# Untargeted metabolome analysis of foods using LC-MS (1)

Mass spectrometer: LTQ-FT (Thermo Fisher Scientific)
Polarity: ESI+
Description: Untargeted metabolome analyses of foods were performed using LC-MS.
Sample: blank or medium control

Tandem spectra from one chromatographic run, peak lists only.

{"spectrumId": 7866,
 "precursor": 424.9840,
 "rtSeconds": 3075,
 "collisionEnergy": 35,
 "ions": [[407.3846, 100], [331.3940, 30], [355.1251, 27], [339.2957, 23], [360.2912, 20], [397.0547, 17], [330.1337, 16], [333.3751, 15], [175.1452, 15], [340.3039, 14], [365.3055, 13], [225.2524, 13], [384.3665, 12], [249.7752, 10], [299.0316, 9], [326.9402, 9], [366.0706, 9], [289.0548, 7], [211.2700, 6], [405.0661, 5]]}

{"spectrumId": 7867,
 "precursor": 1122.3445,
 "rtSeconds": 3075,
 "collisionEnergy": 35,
 "ions": [[990.1168, 100], [890.1165, 63], [878.0807, 41], [991.0309, 33], [778.8560, 23], [790.1033, 22], [777.9598, 15], [677.9072, 15], [746.1810, 13], [758.1459, 10], [1039.4961, 10], [879.1469, 10], [899.2235, 8], [454.2306, 8], [546.1362, 8], [964.3402, 8], [786.1826, 7], [891.2231, 6], [869.9797, 6], [646.1942, 6], [524.0660, 5], [674.0513, 5], [567.1580, 5], [765.8945, 5], [885.9735, 4], [1103.4944, 4], [665.9606, 4], [1042.9448, 4]]}

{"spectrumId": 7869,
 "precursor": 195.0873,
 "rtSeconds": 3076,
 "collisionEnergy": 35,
 "ions": [[137.9318, 100], [153.9615, 16], [133.0411, 7], [151.1912, 5], [176.9179, 4]]}

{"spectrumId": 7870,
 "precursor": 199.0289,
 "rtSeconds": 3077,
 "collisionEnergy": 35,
 "ions": [[157.8880, 100], [181.1510, 29], [121.0391, 25], [82.9205, 17], [96.8977, 16], [110.8657, 13], [106.9509, 12], [80.9641, 7], [123.1222, 6], [128.0435, 6], [68.9897, 6], [134.9284, 6], [99.8692, 5]]}

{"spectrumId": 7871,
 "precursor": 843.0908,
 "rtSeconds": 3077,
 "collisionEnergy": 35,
 "ions": [[800.3896, 100], [689.7969, 19]]}

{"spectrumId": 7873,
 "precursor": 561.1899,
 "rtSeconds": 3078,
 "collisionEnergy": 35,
 "ions": [[542.7922, 100], [544.2070, 73], [514.2510, 72], [520.0311, 47], [515.0552, 31], [447.8676, 22], [182.9776, 21], [499.2429, 19], [395.4005, 15], [175.1630, 13]]}

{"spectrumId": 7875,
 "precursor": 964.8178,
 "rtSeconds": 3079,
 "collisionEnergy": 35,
 "ions": [[909.9926, 100], [743.3655, 65], [877.8765, 53], [946.0644, 46], [570.7703, 46]]}

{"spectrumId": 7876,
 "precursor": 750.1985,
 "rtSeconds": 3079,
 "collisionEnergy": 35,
 "ions": [[703.7902, 100], [279.1791, 66], [731.5052, 44]]}

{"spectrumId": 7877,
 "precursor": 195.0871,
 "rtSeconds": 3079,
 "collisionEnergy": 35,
 "ions": [[138.0407, 100], [133.0512, 7], [89.0370, 4]]}

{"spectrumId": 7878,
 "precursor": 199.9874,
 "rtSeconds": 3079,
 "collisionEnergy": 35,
 "ions": [[158.9591, 100], [182.0766, 7], [121.9421, 4]]}

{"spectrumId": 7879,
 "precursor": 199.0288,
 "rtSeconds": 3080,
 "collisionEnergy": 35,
 "ions": [[157.9099, 100], [181.1083, 20], [107.0346, 10], [82.8879, 10], [138.8288, 9], [98.9652, 8], [81.0072, 8], [163.1377, 7], [69.0623, 6], [134.8723, 5], [111.0350, 5], [93.0046, 5], [123.0803, 4], [142.1308, 4], [71.0120, 4], [182.1541, 4], [121.0849, 4]]}

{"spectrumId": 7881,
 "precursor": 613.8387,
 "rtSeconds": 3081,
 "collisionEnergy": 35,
 "ions": [[232.6777, 100], [565.4597, 81], [595.3808, 15]]}

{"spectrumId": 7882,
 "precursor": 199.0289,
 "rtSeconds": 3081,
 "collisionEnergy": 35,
 "ions": [[157.9672, 100], [96.9875, 30], [180.8239, 22], [120.9750, 18], [82.8829, 17], [163.0056, 14], [106.9354, 11], [111.0515, 10], [134.8459, 9], [95.0376, 9], [93.0939, 7], [127.9622, 6], [142.0796, 5], [153.1577, 5], [100.9680, 5], [81.1027, 4]]}

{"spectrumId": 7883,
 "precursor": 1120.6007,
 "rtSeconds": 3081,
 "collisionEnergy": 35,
 "ions": [[865.1790, 100], [538.7866, 57], [1056.6101, 52]]}

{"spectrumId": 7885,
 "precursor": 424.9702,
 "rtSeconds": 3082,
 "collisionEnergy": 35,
 "ions": [[407.3037, 100], [279.3370, 42], [349.2447, 31], [338.0297, 20], [347.2931, 19], [376.4085, 15], [289.3293, 13], [253.0201, 8]]}

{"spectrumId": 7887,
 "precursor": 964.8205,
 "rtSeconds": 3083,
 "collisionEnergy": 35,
 "ions": [[863.7093, 100], [854.7646, 87]]}

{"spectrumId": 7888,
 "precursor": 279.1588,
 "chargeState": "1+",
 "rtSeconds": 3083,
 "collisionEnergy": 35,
 "ions": [[204.8369, 100], [233.0769, 11], [261.3114, 9], [148.9946, 7], [219.1706, 7], [191.2135, 7], [237.8535, 7], [166.8100, 5], [185.1309, 4]]}

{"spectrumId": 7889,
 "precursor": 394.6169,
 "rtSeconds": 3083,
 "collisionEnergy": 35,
 "ions": [[376.1883, 100], [377.1304, 89], [341.3854, 48], [339.0593, 46], [236.7993, 41], [214.9476, 35], [350.0021, 34], [358.2647, 33], [229.1212, 24], [163.0970, 21], [335.2028, 19], [209.0136, 18], [319.0173, 17], [368.3791, 17], [370.0457, 17], [154.0512, 15], [357.2062, 15], [203.2536, 12], [303.9441, 12], [264.9167, 12], [307.1239, 12], [358.8862, 11], [313.0282, 10], [309.1743, 10], [279.1227, 8], [323.0405, 8], [325.1354, 8], [190.2045, 6], [155.0427, 6]]}

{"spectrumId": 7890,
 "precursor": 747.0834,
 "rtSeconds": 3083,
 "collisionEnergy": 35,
 "ions": [[590.5767, 100], [731.8821, 33]]}

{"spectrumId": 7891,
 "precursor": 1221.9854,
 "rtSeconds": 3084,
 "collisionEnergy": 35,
 "ions": [[1090.1053, 100], [878.0133, 61], [990.0089, 54], [890.0459, 42], [778.1783, 22], [978.0953, 21], [879.3718, 13], [626.4548, 10], [956.2155, 10], [865.9938, 9], [667.0283, 7], [766.9127, 6], [990.9105, 6], [666.1418, 5], [779.2018, 4], [1176.7847, 4], [548.5940, 4]]}

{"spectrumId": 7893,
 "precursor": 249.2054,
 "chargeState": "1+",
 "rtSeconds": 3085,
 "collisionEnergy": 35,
 "ions": [[173.0407, 100], [230.9798, 23], [175.0038, 9], [116.9115, 8], [135.1799, 5]]}

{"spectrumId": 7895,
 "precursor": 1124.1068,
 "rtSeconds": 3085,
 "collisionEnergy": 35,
 "ions": [[1106.0549, 100], [1053.8098, 87], [992.3855, 58], [1089.2229, 43], [1114.3386, 26]]}

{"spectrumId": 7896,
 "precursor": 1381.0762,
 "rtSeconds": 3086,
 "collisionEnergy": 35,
 "ions": [[1097.3376, 100], [717.9318, 77]]}

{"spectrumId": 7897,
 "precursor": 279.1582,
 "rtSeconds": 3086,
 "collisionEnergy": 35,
 "ions": [[204.9847, 100], [204.1564, 29], [149.0621, 19], [261.1994, 11], [232.7856, 8], [179.1145, 6], [173.0615, 6], [160.9388, 4]]}

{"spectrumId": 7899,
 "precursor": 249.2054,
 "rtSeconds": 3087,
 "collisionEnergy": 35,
 "ions": [[173.0241, 100], [116.9988, 6], [231.2827, 6], [158.9571, 5]]}

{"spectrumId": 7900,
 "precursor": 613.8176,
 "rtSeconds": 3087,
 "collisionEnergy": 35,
 "ions": [[593.9427, 100], [595.3337, 52], [596.0235, 40], [489.7856, 20], [482.4410, 18], [527.2521, 13]]}

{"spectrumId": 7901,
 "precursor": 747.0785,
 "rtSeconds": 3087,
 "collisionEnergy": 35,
 "ions": [[737.9429, 100]]}

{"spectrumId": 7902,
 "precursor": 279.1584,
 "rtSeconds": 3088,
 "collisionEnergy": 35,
 "ions": [[204.8829, 100], [167.0661, 13], [149.0746, 11], [261.0654, 5]]}

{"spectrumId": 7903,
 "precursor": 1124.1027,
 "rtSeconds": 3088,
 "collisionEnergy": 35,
 "ions": [[892.1442, 100]]}

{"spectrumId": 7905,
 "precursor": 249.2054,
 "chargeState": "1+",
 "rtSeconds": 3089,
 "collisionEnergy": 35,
 "ions": [[173.0596, 100], [231.0900, 13], [101.0605, 11]]}

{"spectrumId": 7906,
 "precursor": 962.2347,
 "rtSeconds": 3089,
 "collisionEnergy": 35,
 "ions": [[873.3998, 100], [531.5045, 12]]}

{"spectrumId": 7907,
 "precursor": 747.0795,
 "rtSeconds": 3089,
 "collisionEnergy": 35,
 "ions": [[645.8672, 100], [596.0369, 77], [534.9622, 77], [670.8629, 60]]}

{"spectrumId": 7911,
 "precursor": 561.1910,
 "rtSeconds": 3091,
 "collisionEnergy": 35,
 "ions": [[543.3439, 100], [391.1415, 48], [377.9860, 42], [499.2156, 31], [345.0076, 18], [525.3093, 15]]}

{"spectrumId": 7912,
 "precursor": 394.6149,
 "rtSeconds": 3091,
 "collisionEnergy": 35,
 "ions": [[377.2229, 100], [366.8885, 42], [358.3889, 36], [177.1158, 26], [263.2453, 23], [331.1647, 16], [337.2358, 13], [338.9949, 13], [376.0584, 12], [373.3435, 10], [162.9870, 9]]}

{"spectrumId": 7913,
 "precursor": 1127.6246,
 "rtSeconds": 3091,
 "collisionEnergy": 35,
 "ions": [[1091.7935, 100]]}

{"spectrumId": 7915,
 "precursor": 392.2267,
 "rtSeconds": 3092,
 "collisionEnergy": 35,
 "ions": [[148.9553, 100], [149.9877, 70], [374.3040, 53], [307.3027, 46], [246.8043, 38], [166.9378, 33], [280.0388, 33], [261.7941, 26], [373.1370, 24], [192.0422, 23], [260.7217, 22], [371.9471, 17], [234.9706, 14], [323.1124, 11], [375.1909, 11], [337.0831, 10], [311.1741, 9], [357.3507, 9], [278.7728, 8], [121.1177, 7]]}

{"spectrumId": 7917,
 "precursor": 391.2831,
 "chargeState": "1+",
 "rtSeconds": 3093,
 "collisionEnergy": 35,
 "ions": [[280.0915, 100], [149.1378, 62], [167.8127, 46], [374.1289, 43], [166.8848, 25], [343.1169, 22], [252.8879, 17], [149.9596, 14], [269.0803, 10], [334.1858, 10], [267.1028, 9], [259.0690, 9], [356.0529, 9], [350.8307, 8], [226.9677, 8], [147.1381, 7], [338.9807, 7], [155.1475, 4], [276.0870, 4]]}

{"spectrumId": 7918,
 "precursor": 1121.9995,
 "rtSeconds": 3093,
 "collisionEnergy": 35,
 "ions": [[990.1482, 100], [890.4081, 24], [777.8570, 17], [878.1025, 14], [778.6355, 13], [1091.4036, 11], [990.8397, 11], [790.1198, 11], [756.0084, 7], [455.1092, 6], [879.0519, 6]]}

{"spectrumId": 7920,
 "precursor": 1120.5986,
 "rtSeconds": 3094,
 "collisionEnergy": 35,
 "ions": [[983.8789, 100], [1098.1875, 84], [1044.6633, 65], [989.9485, 64], [877.9034, 34], [878.5375, 23], [557.7466, 18], [666.4280, 16], [1057.9045, 12], [676.0668, 9]]}

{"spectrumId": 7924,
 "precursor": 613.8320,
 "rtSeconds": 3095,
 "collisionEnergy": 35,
 "ions": [[594.6269, 100], [476.3368, 61], [452.6573, 57], [570.3454, 54], [486.5704, 44], [578.3069, 39], [371.9750, 31], [595.4611, 30], [425.2827, 26], [597.4608, 25], [357.2004, 25], [577.6974, 19], [513.9745, 18]]}
